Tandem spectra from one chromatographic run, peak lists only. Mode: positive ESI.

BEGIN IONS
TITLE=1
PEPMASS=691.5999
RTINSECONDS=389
88.113 5
301.141 30
413.265 100
691.596 47
END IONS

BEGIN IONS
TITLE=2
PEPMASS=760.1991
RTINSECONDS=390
223.063 4
266.999 4
281.051 7
297.081 2
341.019 8
355.069 38
371.100 42
373.079 1
429.088 14
445.119 16
503.110 1
579.534 2
760.200 100
END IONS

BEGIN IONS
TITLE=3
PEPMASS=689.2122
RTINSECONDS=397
281.050 6
282.048 7
341.027 5
342.019 5
355.068 9
356.070 13
357.067 9
358.070 8
374.100 8
430.081 8
431.083 5
504.106 10
672.402 5
689.208 100
END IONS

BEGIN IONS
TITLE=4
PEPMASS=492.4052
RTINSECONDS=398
102.128 100
149.021 6
363.176 6
475.289 5
492.398 67
END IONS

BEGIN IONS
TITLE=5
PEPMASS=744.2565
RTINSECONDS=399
207.032 2
221.084 3
267.000 4
281.052 7
341.015 18
355.071 31
371.102 19
429.090 57
445.120 15
651.129 5
667.175 18
744.255 100
END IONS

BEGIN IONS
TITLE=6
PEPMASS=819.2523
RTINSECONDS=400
59.062 100
355.064 13
802.478 38
END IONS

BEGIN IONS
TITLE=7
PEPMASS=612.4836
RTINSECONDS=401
139.039 10
183.136 18
195.104 15
223.096 12
279.164 10
465.395 9
539.399 9
549.447 47
549.488 8
567.457 23
567.481 10
595.452 13
595.479 14
612.483 100
END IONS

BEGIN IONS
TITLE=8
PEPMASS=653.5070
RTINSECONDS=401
59.063 10
636.501 2
653.501 100
END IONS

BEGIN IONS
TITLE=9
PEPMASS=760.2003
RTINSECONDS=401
207.031 3
223.063 11
266.999 11
281.050 15
297.080 6
341.017 20
355.069 66
371.100 80
429.088 32
445.118 35
447.098 3
760.198 100
END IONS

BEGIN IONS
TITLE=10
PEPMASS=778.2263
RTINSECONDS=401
223.063 8
281.050 16
297.084 12
341.010 11
341.028 10
355.073 35
356.072 8
357.035 8
371.102 50
415.046 7
429.087 22
445.120 31
593.558 27
778.232 100
END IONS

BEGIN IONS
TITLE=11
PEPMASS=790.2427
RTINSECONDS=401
281.047 3
281.059 10
341.022 6
355.071 11
371.096 10
371.121 3
415.023 4
429.083 19
445.120 7
503.100 15
605.550 3
741.191 13
755.210 3
790.234 100
END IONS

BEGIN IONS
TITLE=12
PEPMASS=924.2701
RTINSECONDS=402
223.063 11
266.998 14
281.050 28
297.081 12
341.016 31
355.068 70
371.099 91
429.086 81
445.118 70
503.106 20
519.136 18
651.142 8
889.228 55
924.264 100
END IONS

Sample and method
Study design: Aedes albopictus were reared under short-day (diapause-inducing) or long-day (diapause-averting) photoperiod. Eggs were snap-frozen 11 days after oviposition. The study compares metabolomic and lipidomic profiles of diapausing and non-diapausing eggs.
Sample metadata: method: QTOF positive mode; material: lipid standards; run type: standard
Project: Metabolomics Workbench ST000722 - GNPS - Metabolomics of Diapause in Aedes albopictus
